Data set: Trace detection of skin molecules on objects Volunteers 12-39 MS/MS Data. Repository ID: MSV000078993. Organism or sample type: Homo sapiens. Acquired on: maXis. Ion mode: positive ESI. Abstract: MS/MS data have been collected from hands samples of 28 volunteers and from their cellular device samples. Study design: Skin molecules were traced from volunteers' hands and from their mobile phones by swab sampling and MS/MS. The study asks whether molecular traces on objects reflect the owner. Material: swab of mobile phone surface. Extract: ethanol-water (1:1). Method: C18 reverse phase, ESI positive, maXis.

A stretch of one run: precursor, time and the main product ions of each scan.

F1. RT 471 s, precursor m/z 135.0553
[
123.1579 <131>
123.9625 <155>
135.0519 <1000>
]

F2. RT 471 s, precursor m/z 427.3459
[
136.9226 <96>
157.0943 <83>
161.1303 <98>
173.1343 <106>
177.1318 <85>
214.1607 <138>
235.1312 <87>
239.1796 <79>
278.2282 <100>
403.7975 <94>
411.3208 <81>
424.8442 <110>
425.2823 <142>
427.3411 <1000>
]

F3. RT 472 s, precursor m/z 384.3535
[
95.0831 <53>
109.1019 <68>
111.1145 <47>
123.1176 <51>
128.1264 <45>
149.1373 <47>
181.1564 <68>
184.1813 <67>
240.2330 <52>
303.3038 <111>
321.3145 <188>
338.3425 <1000>
339.3434 <105>
340.3561 <53>
]

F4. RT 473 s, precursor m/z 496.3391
[
75.0664 <684>
89.0636 <722>
117.0897 <708>
144.0810 <734>
155.0970 <671>
188.1005 <797>
431.7630 <722>
485.3315 <772>
493.3385 <987>
493.8469 <722>
493.9786 <671>
494.0313 <848>
494.3153 <1000>
494.8051 <823>
]

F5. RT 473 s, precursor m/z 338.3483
[
85.1002 <534>
95.0881 <602>
97.1068 <659>
114.0890 <580>
128.1074 <1000>
139.1072 <546>
156.1364 <523>
181.1992 <682>
184.1774 <546>
185.1448 <568>
205.1965 <761>
242.9215 <591>
321.3157 <977>
322.3208 <557>
]

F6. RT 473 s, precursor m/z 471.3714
[
95.0911 <630>
133.0873 <685>
158.1182 <698>
227.0603 <726>
329.1723 <644>
329.2481 <740>
406.3243 <1000>
425.2262 <616>
429.3409 <726>
437.2923 <589>
452.3281 <685>
463.3315 <712>
469.2875 <726>
469.8003 <918>
]

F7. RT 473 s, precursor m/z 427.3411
[
95.0504 <128>
136.9298 <216>
158.9645 <144>
161.1356 <171>
173.1557 <161>
187.1471 <131>
231.2022 <187>
243.1638 <131>
301.1277 <203>
339.3668 <171>
363.1644 <131>
425.3008 <312>
425.3328 <216>
427.3354 <1000>
]

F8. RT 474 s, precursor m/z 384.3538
[
97.1007 <68>
100.0733 <50>
109.0999 <63>
111.1151 <61>
121.0996 <51>
128.1084 <51>
135.1165 <60>
142.1244 <58>
149.1309 <54>
198.1831 <72>
303.3027 <49>
321.3181 <102>
338.3418 <1000>
339.3474 <225>
]

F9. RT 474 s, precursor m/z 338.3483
[
83.0906 <254>
97.1009 <446>
100.0725 <239>
107.0472 <181>
114.0900 <319>
121.0924 <170>
125.1435 <174>
128.1152 <199>
170.1542 <174>
196.1822 <185>
198.1928 <177>
237.2259 <167>
303.3022 <170>
338.3448 <1000>
]

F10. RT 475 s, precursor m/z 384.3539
[
97.1019 <64>
100.0740 <50>
107.0851 <43>
111.0831 <44>
114.0935 <65>
123.1143 <62>
149.1330 <41>
167.1453 <45>
251.2355 <54>
303.3046 <41>
321.3135 <150>
338.3446 <1000>
339.3465 <146>
340.3563 <63>
]

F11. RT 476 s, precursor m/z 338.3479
[
95.0837 <569>
97.0998 <958>
98.1027 <556>
100.0763 <625>
114.0888 <542>
128.1105 <694>
135.1091 <653>
151.1523 <708>
191.1728 <597>
240.2252 <639>
251.1669 <611>
268.2587 <569>
321.3192 <1000>
322.3240 <611>
]

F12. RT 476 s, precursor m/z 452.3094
[
85.1019 <251>
133.0849 <263>
248.2068 <257>
273.2487 <205>
308.9244 <240>
315.1498 <240>
330.1916 <292>
381.3103 <228>
447.9398 <351>
449.9580 <368>
450.2154 <298>
450.2745 <211>
450.3257 <585>
452.3027 <1000>
]

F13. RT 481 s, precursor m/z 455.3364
[
115.1100 <570>
117.0895 <583>
151.0999 <329>
173.1517 <614>
185.1324 <633>
190.1647 <361>
191.1834 <323>
214.1513 <487>
369.2585 <424>
452.2870 <620>
452.3019 <386>
452.8082 <551>
453.2980 <544>
455.3315 <1000>
]

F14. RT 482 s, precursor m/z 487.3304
[
89.0523 <161>
123.1202 <168>
283.1452 <147>
297.2297 <175>
298.6783 <200>
329.8716 <151>
350.1731 <182>
440.3575 <186>
452.2950 <147>
452.3605 <147>
453.3253 <200>
484.8745 <218>
485.3684 <477>
487.3234 <1000>
]

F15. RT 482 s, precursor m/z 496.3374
[
177.1103 <468>
209.1141 <431>
226.9441 <440>
313.2898 <385>
373.2088 <587>
381.2739 <422>
419.3688 <404>
450.3157 <367>
465.3237 <560>
473.8128 <523>
474.3094 <1000>
486.3162 <486>
494.2130 <404>
494.5647 <385>
]

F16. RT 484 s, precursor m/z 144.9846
[
103.9544 <812>
105.9634 <242>
121.9662 <1000>
122.9615 <271>
123.9634 <222>
123.9846 <63>
131.9631 <807>
133.9659 <203>
144.9812 <691>
]

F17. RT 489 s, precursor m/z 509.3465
[
83.0870 <1000>
132.8375 <613>
133.0783 <855>
161.1105 <726>
177.1137 <710>
181.0789 <645>
207.0467 <774>
209.1207 <613>
229.1418 <613>
283.1664 <677>
408.1015 <694>
474.3069 <661>
500.3013 <887>
507.3602 <645>
]

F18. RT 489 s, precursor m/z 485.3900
[
109.1061 <1000>
115.1138 <877>
188.1029 <831>
226.9551 <923>
231.9524 <769>
233.0804 <846>
276.1523 <862>
328.7751 <862>
338.6815 <785>
357.8062 <800>
401.2599 <754>
452.1582 <754>
482.2907 <754>
483.7680 <785>
]

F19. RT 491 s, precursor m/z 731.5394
[
420.8939 <375>
585.9910 <400>
661.4760 <669>
662.4891 <663>
663.5112 <413>
727.5244 <425>
728.0061 <756>
728.4561 <494>
728.5172 <688>
729.0107 <1000>
729.4344 <463>
729.4851 <700>
729.6349 <394>
729.9836 <800>
]

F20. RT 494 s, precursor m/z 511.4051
[
103.0807 <539>
137.1020 <548>
183.1290 <596>
198.1171 <452>
200.1094 <548>
222.1458 <548>
372.3548 <529>
466.8135 <548>
506.8563 <500>
508.9941 <510>
509.3343 <923>
509.3947 <462>
509.6613 <856>
509.8326 <1000>
]

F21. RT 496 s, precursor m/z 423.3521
[
97.0637 <786>
142.9399 <643>
176.9918 <857>
191.1703 <946>
226.9494 <536>
240.9146 <607>
357.1487 <786>
358.3222 <732>
365.3315 <1000>
394.3434 <589>
418.2469 <536>
421.2852 <928>
421.3382 <607>
421.7926 <910>
]

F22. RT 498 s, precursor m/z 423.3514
[
119.0980 <623>
125.9831 <547>
177.0946 <830>
199.9008 <887>
219.2089 <604>
312.0566 <849>
331.2747 <1000>
349.3477 <943>
357.1667 <585>
376.3169 <585>
380.3279 <736>
380.9409 <472>
385.2458 <736>
418.7015 <490>
]

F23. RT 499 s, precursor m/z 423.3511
[
90.9767 <827>
122.0918 <654>
187.1411 <750>
195.0523 <865>
220.9405 <789>
224.2069 <692>
226.9397 <942>
239.1485 <711>
340.1831 <865>
341.9385 <865>
356.2820 <865>
377.2314 <1000>
408.2887 <961>
421.4401 <750>
]

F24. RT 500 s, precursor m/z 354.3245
[
97.0454 <605>
99.0526 <579>
111.1112 <763>
135.0787 <540>
147.0773 <684>
158.9640 <487>
245.1922 <526>
310.3129 <395>
331.2816 <447>
331.3082 <368>
331.3170 <540>
331.3294 <658>
332.3104 <658>
338.3475 <1000>
]

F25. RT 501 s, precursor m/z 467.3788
[
141.0935 <112>
191.1727 <72>
238.9951 <72>
267.0418 <80>
329.2446 <91>
330.2369 <84>
407.3376 <70>
451.3804 <86>
465.2545 <72>
465.3322 <149>
465.3423 <151>
465.3578 <95>
465.8184 <69>
467.3727 <1000>
]

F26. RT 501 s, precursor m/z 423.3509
[
91.0584 <936>
169.0893 <915>
177.1582 <787>
178.9839 <872>
213.0436 <893>
218.9236 <851>
226.9880 <1000>
289.9114 <915>
301.2100 <723>
384.2162 <1000>
407.3576 <702>
418.8198 <680>
421.3146 <744>
421.3467 <808>
]

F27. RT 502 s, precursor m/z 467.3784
[
111.0401 <705>
219.1766 <754>
235.1767 <853>
262.9209 <705>
288.9167 <770>
329.2401 <786>
330.2404 <737>
373.3294 <836>
376.8804 <786>
401.2398 <754>
423.2714 <770>
423.3410 <770>
434.2946 <1000>
465.3744 <737>
]

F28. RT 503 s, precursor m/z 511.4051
[
117.1118 <421>
173.1540 <645>
185.1340 <1000>
191.1696 <449>
214.1577 <739>
231.1894 <580>
231.2136 <515>
235.1490 <457>
243.1760 <457>
272.2002 <471>
359.7718 <471>
429.2705 <623>
503.3508 <457>
509.2922 <442>
]

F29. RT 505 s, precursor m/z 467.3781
[
158.9592 <667>
172.1128 <767>
177.1151 <717>
329.2404 <584>
331.2135 <517>
357.1332 <534>
358.1147 <767>
360.3045 <534>
376.0858 <684>
460.4160 <650>
462.0175 <584>
464.4786 <767>
465.3061 <1000>
465.3882 <517>
]

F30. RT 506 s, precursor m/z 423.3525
[
90.9749 <824>
109.0957 <765>
208.1637 <745>
226.9461 <765>
288.9237 <784>
347.3105 <510>
351.3134 <647>
353.0935 <725>
355.2529 <824>
356.9191 <470>
380.2973 <902>
419.0112 <902>
421.2245 <1000>
421.3143 <510>
]

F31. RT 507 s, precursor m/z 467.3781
[
111.0717 <140>
227.1411 <76>
329.2371 <102>
352.8659 <87>
352.9630 <89>
425.4351 <76>
426.2845 <109>
464.3033 <82>
465.2379 <80>
465.2808 <98>
465.3526 <105>
465.4352 <80>
465.8214 <118>
467.3723 <1000>
]

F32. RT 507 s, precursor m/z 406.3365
[
124.1419 <322>
151.0814 <275>
179.0984 <242>
200.9540 <262>
212.1188 <302>
244.0512 <322>
353.9424 <275>
360.3260 <1000>
361.3205 <960>
361.3699 <315>
364.2486 <302>
399.4218 <255>
404.3172 <302>
404.7412 <396>
]

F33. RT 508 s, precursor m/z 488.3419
[
216.9275 <614>
221.1715 <800>
226.9551 <571>
297.1137 <614>
419.2271 <614>
448.3270 <529>
470.3947 <629>
473.2629 <986>
477.8597 <857>
478.3250 <757>
485.3616 <929>
485.8918 <672>
486.3337 <1000>
486.8172 <643>
]

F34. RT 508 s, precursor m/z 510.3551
[
81.0315 <726>
115.1126 <1000>
117.0915 <881>
166.0929 <400>
172.1050 <378>
173.1556 <407>
185.1368 <385>
203.1617 <392>
214.1517 <622>
243.1752 <719>
255.1408 <422>
463.3394 <378>
467.3405 <459>
508.6752 <422>
]

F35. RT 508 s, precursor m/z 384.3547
[
97.1027 <210>
129.1005 <214>
156.1387 <238>
157.1069 <198>
198.1853 <234>
261.2696 <210>
282.2731 <294>
303.3152 <234>
321.3132 <218>
322.3097 <198>
329.2260 <206>
338.0305 <238>
338.3398 <1000>
339.3362 <399>
]

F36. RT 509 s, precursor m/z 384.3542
[
109.1061 <170>
142.1301 <137>
155.1389 <129>
163.1510 <155>
184.1690 <129>
214.1277 <170>
299.7107 <164>
303.3033 <205>
304.3173 <149>
321.3119 <135>
338.3390 <1000>
338.3999 <120>
339.3411 <243>
366.3846 <137>
]

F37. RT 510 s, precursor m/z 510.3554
[
101.0965 <614>
115.1086 <604>
173.1524 <1000>
185.1335 <505>
214.1526 <960>
223.1664 <515>
243.1818 <723>
330.2299 <525>
387.2277 <614>
389.1671 <564>
462.3211 <555>
474.5616 <584>
488.9827 <545>
503.3542 <525>
]

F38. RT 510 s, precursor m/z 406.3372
[
80.1034 <146>
133.9812 <161>
135.0005 <169>
147.1236 <165>
293.1749 <126>
327.7522 <184>
357.8593 <134>
360.3234 <1000>
360.3729 <146>
361.3261 <276>
373.4031 <138>
374.6723 <215>
381.1902 <180>
404.3149 <215>
]

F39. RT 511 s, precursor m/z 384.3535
[
95.0969 <232>
111.0801 <143>
121.1019 <164>
137.1267 <193>
153.1294 <164>
170.0737 <196>
184.1692 <182>
199.2018 <157>
223.2052 <164>
235.1223 <164>
321.3178 <204>
338.3430 <1000>
339.3452 <411>
340.3549 <257>
]

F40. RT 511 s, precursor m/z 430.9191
[
141.0914 <358>
158.9631 <1000>
178.1259 <236>
197.1665 <291>
226.9546 <988>
309.2812 <260>
345.7561 <236>
361.1321 <236>
362.9369 <249>
387.3572 <249>
390.3649 <309>
428.2413 <212>
428.7393 <255>
429.3109 <236>
]

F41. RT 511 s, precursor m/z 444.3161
[
99.0802 <375>
107.9675 <333>
170.9669 <450>
209.1291 <408>
256.2094 <342>
263.1891 <342>
381.3727 <342>
385.1607 <333>
399.8277 <417>
403.3465 <308>
429.3490 <417>
441.1353 <342>
441.3692 <392>
444.3163 <1000>
]

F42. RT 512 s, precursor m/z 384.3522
[
95.0910 <127>
100.1062 <113>
109.1030 <108>
121.9252 <118>
141.1291 <110>
168.1856 <127>
184.8876 <115>
221.2224 <110>
262.2606 <135>
266.2496 <108>
283.1391 <113>
321.3182 <142>
338.3435 <1000>
339.3419 <179>
]

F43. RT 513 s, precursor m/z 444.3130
[
107.9646 <780>
169.1955 <880>
203.0625 <780>
226.9566 <820>
242.9155 <820>
310.9128 <860>
362.9177 <880>
378.3454 <940>
379.1272 <1000>
410.3898 <660>
428.3685 <940>
434.3241 <740>
441.2602 <940>
442.3553 <660>
]

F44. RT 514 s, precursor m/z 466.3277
[
226.9492 <469>
239.1429 <547>
263.1727 <672>
298.2632 <641>
340.3709 <766>
374.3141 <750>
377.2206 <406>
401.2522 <719>
427.2867 <531>
428.3356 <1000>
460.6594 <500>
464.3029 <500>
464.3340 <625>
464.3673 <453>
]

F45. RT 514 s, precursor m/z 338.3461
[
83.0814 <369>
92.0613 <342>
97.0988 <351>
111.1135 <432>
121.1012 <487>
135.1180 <541>
139.1143 <496>
170.1591 <360>
200.9512 <360>
321.3133 <450>
321.3370 <459>
322.3087 <342>
322.3418 <406>
338.3443 <1000>
]

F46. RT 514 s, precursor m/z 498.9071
[
109.1020 <326>
115.0702 <312>
158.9658 <738>
160.8377 <340>
161.1228 <369>
226.9573 <1000>
233.1716 <340>
341.3328 <362>
359.7877 <383>
362.9295 <610>
466.3321 <582>
466.8003 <397>
466.8347 <312>
495.8359 <333>
]

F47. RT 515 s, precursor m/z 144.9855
[
103.9558 <560>
105.8509 <137>
105.9506 <122>
118.9984 <43>
121.9669 <1000>
122.0131 <78>
122.1559 <57>
122.9660 <27>
123.9643 <162>
131.9198 <130>
131.9618 <300>
133.9581 <102>
141.1197 <80>
144.9818 <652>
]

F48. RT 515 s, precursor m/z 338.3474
[
97.1008 <114>
98.9377 <119>
107.0862 <153>
109.1020 <124>
111.0842 <121>
135.1187 <206>
156.1388 <121>
163.1410 <134>
170.1514 <199>
184.1749 <121>
209.1865 <107>
321.3163 <160>
336.3546 <126>
338.3438 <1000>
]

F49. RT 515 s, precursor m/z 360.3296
[
90.9741 <306>
137.1276 <314>
158.9672 <266>
226.9552 <1000>
233.0654 <419>
358.3584 <532>
]

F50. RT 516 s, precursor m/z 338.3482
[
97.0674 <429>
97.1007 <724>
100.0785 <419>
107.0881 <533>
109.0977 <409>
125.0942 <438>
128.1081 <552>
135.1148 <1000>
137.1320 <829>
156.1709 <514>
266.2526 <514>
297.3363 <495>
303.3065 <762>
322.3058 <457>
]

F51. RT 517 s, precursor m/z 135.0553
[
121.0920 <580>
135.0516 <1000>
]

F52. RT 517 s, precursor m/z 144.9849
[
80.0480 <20>
81.0457 <28>
89.9893 <22>
92.9199 <20>
103.9551 <209>
104.9615 <20>
105.9557 <32>
106.0903 <17>
121.9667 <660>
122.9667 <19>
123.9633 <113>
131.9620 <241>
133.9591 <52>
144.9819 <1000>
]

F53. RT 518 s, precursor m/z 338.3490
[
85.1018 <515>
97.1026 <485>
109.0946 <693>
111.1134 <565>
112.1198 <544>
123.1203 <1000>
125.0986 <535>
163.1534 <584>
165.1666 <555>
273.0249 <485>
299.3112 <456>
303.2960 <465>
319.3067 <456>
321.3247 <485>
]

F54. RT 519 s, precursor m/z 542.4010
[
81.0296 <291>
97.0986 <264>
115.1133 <957>
173.1539 <716>
175.1310 <267>
185.1313 <456>
214.1524 <1000>
231.1983 <584>
243.1723 <350>
272.1953 <284>
289.2457 <224>
311.2182 <228>
429.2789 <261>
503.3465 <244>
]

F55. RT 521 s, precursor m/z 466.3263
[
159.9661 <181>
173.0766 <177>
197.9655 <143>
213.1073 <190>
281.0713 <131>
373.3255 <127>
418.3151 <135>
423.3269 <173>
423.3737 <186>
461.4616 <148>
463.3260 <135>
463.3645 <219>
464.4696 <152>
466.3219 <1000>
]

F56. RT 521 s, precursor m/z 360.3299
[
90.9768 <265>
158.9646 <460>
216.9155 <239>
226.9509 <1000>
228.1458 <345>
291.1621 <292>
358.3779 <548>
]

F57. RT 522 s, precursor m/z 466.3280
[
226.9580 <612>
250.1309 <507>
259.0754 <493>
265.9640 <463>
311.2423 <523>
326.1839 <732>
372.2775 <493>
423.3123 <523>
424.3360 <582>
425.2869 <627>
455.8148 <717>
459.4733 <567>
464.3150 <627>
464.3318 <1000>
]

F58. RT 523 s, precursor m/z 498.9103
[
90.9765 <351>
158.9652 <356>
162.9402 <198>
205.1961 <216>
226.9517 <1000>
227.2187 <275>
227.9447 <221>
298.9021 <171>
310.3203 <257>
362.9307 <613>
364.1611 <180>
494.4858 <176>
497.2978 <198>
497.3377 <207>
]

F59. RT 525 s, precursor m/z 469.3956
[
131.0851 <877>
255.2012 <877>
266.7008 <714>
336.9345 <714>
359.1994 <714>
360.1687 <633>
399.2112 <735>
437.8414 <1000>
452.9071 <877>
463.3094 <694>
466.1989 <918>
466.3363 <959>
467.3225 <694>
467.3804 <857>
]

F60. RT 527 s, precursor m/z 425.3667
[
107.0841 <51>
123.1182 <64>
147.1186 <61>
161.0925 <78>
163.1129 <78>
171.0864 <62>
231.1717 <62>
243.0395 <38>
267.2012 <55>
282.8882 <48>
320.2210 <54>
383.1803 <41>
423.3120 <54>
425.3611 <1000>
]

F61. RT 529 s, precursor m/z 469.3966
[
109.0624 <877>
133.0824 <614>
181.1560 <807>
200.9622 <755>
250.1684 <1000>
285.1063 <491>
334.3111 <702>
402.3358 <877>
413.3474 <491>
416.7952 <755>
432.1794 <649>
466.3099 <684>
467.3300 <790>
467.3709 <526>
]

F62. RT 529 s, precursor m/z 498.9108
[
90.9773 <194>
90.9900 <247>
158.9666 <665>
226.9508 <1000>
235.0638 <181>
259.2161 <176>
311.0071 <181>
362.9253 <278>
363.9445 <247>
415.3512 <203>
430.9153 <418>
495.3392 <203>
495.8395 <203>
496.8141 <225>
]

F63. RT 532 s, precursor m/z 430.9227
[
90.9799 <345>
111.1178 <227>
149.1008 <158>
158.9647 <453>
226.0954 <209>
226.9073 <158>
226.9498 <1000>
245.1959 <194>
256.1266 <144>
330.2264 <147>
362.9232 <205>
393.3407 <176>
429.2293 <187>
429.3780 <338>
]

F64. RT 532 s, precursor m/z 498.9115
[
90.9788 <189>
103.9425 <162>
158.9626 <277>
201.0133 <135>
226.9521 <1000>
243.1481 <149>
362.9341 <311>
374.2988 <149>
430.9206 <142>
461.2957 <152>
465.3236 <139>
495.8350 <182>
496.3512 <152>
497.3958 <145>
]

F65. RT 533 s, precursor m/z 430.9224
[
90.9794 <301>
119.0916 <233>
158.9639 <209>
195.9536 <281>
226.9530 <1000>
247.9187 <272>
295.9324 <214>
324.7850 <257>
363.2170 <262>
384.3608 <248>
394.3430 <238>
429.2868 <243>
429.3157 <257>
429.3745 <738>
]

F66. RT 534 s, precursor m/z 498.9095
[
90.9773 <173>
158.9656 <342>
198.0833 <192>
224.1181 <150>
226.2876 <132>
226.9522 <1000>
227.2279 <113>
294.9344 <109>
295.9359 <139>
362.9249 <226>
430.9056 <143>
434.3615 <128>
475.3896 <113>
496.2566 <184>
]

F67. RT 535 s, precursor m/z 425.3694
[
177.1213 <607>
212.8929 <893>
269.8636 <661>
303.2604 <589>
383.2856 <643>
384.2205 <839>
399.1637 <911>
411.3452 <697>
421.6738 <679>
423.2188 <786>
423.2569 <1000>
423.3129 <643>
]

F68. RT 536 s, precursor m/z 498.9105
[
90.9742 <301>
156.9848 <146>
158.9651 <298>
184.8949 <142>
215.1329 <139>
226.9523 <1000>
227.9479 <146>
360.3273 <142>
362.9274 <311>
384.2633 <123>
430.9293 <142>
464.3759 <136>
496.2654 <194>
497.2538 <149>
]

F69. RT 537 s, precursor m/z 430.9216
[
90.9757 <134>
158.9643 <453>
175.1102 <111>
201.1683 <119>
226.9518 <1000>
229.1534 <119>
294.9459 <180>
322.3526 <137>
339.3627 <116>
362.9304 <114>
412.4429 <127>
428.3109 <119>
429.3120 <195>
429.3717 <334>
]

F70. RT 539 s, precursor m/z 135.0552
[
92.9853 <190>
135.0526 <1000>
]

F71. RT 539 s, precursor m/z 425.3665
[
129.0510 <712>
173.1216 <949>
240.9210 <661>
296.1553 <559>
301.2971 <644>
312.2508 <1000>
324.3270 <678>
357.2768 <339>
386.2078 <678>
400.4088 <712>
400.4805 <153>
409.3840 <407>
423.2440 <305>
423.3831 <390>
]

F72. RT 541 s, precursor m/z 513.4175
[
142.9406 <149>
172.1130 <154>
175.9563 <101>
226.9435 <111>
227.9902 <116>
243.9428 <118>
250.2131 <118>
320.8516 <123>
352.7578 <151>
446.8803 <108>
463.1046 <103>
510.5433 <139>
511.2805 <184>
513.4149 <1000>
]

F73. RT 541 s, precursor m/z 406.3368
[
108.0388 <146>
134.9988 <191>
135.0279 <180>
183.1797 <154>
205.1560 <161>
246.3114 <139>
331.6511 <195>
360.3228 <1000>
361.3368 <210>
375.3067 <150>
376.3283 <142>
377.1621 <157>
404.2326 <191>
404.3286 <221>
]

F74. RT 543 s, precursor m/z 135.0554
[
77.8833 <253>
126.9672 <220>
135.0547 <1000>
]

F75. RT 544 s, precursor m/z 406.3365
[
132.9862 <48>
158.9654 <40>
236.1721 <29>
261.0188 <40>
264.2027 <32>
291.7802 <31>
356.9566 <35>
360.3206 <225>
361.1732 <37>
361.3163 <58>
361.3260 <50>
374.3024 <29>
404.2931 <33>
406.3314 <1000>
]

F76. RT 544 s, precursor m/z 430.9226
[
90.9768 <814>
158.9628 <418>
158.9918 <142>
159.1072 <136>
210.0731 <189>
226.9498 <1000>
227.0015 <127>
294.9205 <142>
363.9199 <158>
428.2955 <146>
428.3395 <158>
429.2157 <167>
429.3244 <201>
429.3774 <189>
]

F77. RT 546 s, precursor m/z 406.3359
[
111.1365 <152>
158.9567 <125>
226.9490 <152>
252.8840 <159>
268.9625 <152>
286.2931 <156>
339.2306 <118>
360.3276 <1000>
360.3799 <138>
361.3239 <138>
376.3249 <149>
383.2696 <187>
391.3394 <125>
404.3570 <176>
]

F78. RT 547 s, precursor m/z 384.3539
[
100.0763 <281>
112.0904 <327>
121.1009 <333>
123.1182 <287>
149.1274 <251>
181.1588 <298>
191.1728 <281>
198.1980 <327>
240.2357 <257>
251.2393 <269>
336.3179 <269>
338.3410 <1000>
340.0150 <363>
367.3483 <292>
]

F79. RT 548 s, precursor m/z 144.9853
[
103.9549 <259>
105.9544 <23>
121.9665 <748>
122.9701 <40>
123.9635 <100>
131.9622 <266>
133.9590 <34>
144.9832 <1000>
]

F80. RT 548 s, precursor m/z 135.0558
[
135.0167 <918>
135.0512 <1000>
135.0928 <918>
135.1508 <326>
]

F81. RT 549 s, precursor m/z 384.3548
[
97.0656 <343>
97.1009 <519>
107.0849 <509>
125.1367 <426>
128.1061 <370>
210.1887 <343>
250.1816 <398>
254.9219 <352>
303.3022 <574>
321.3112 <639>
337.0152 <380>
338.3433 <1000>
338.3965 <565>
339.3399 <935>
]

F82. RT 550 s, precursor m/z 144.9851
[
84.8728 <17>
103.9558 <234>
105.9557 <30>
121.9667 <802>
122.9701 <18>
123.9644 <126>
131.9620 <281>
133.9590 <30>
144.9828 <1000>
]

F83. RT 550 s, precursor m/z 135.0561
[
98.4596 <388>
135.0533 <1000>
]

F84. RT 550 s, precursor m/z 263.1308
[
238.8970 <481>
261.1283 <1000>
]

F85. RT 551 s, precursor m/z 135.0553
[
88.9624 <306>
106.0679 <313>
120.0615 <252>
135.0530 <1000>
]

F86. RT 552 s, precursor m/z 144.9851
[
83.9356 <15>
103.9560 <244>
104.9791 <15>
105.9502 <22>
112.9004 <16>
114.9422 <15>
121.9662 <721>
122.9715 <16>
123.9638 <103>
131.9619 <366>
132.0546 <17>
133.9573 <31>
144.9827 <1000>
]

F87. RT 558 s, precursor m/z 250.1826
[
135.0489 <491>
136.0723 <649>
174.8840 <1000>
221.1123 <491>
]

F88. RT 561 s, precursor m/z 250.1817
[
186.8856 <105>
190.1183 <772>
201.7948 <754>
221.9321 <614>
235.1188 <1000>
]

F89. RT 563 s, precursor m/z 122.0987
[
103.9528 <217>
107.0722 <309>
120.0246 <329>
122.0948 <1000>
]

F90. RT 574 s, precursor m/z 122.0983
[
79.0018 <65>
86.9908 <90>
101.9931 <104>
103.0926 <63>
103.9574 <116>
107.0717 <90>
122.0972 <1000>
]

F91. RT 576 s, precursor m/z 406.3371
[
125.0876 <188>
143.0871 <188>
158.9676 <206>
219.1031 <179>
226.9390 <147>
268.9528 <179>
318.3340 <160>
340.2900 <156>
353.0187 <211>
360.3237 <1000>
360.3729 <174>
361.3263 <596>
404.1891 <188>
404.3029 <284>
]
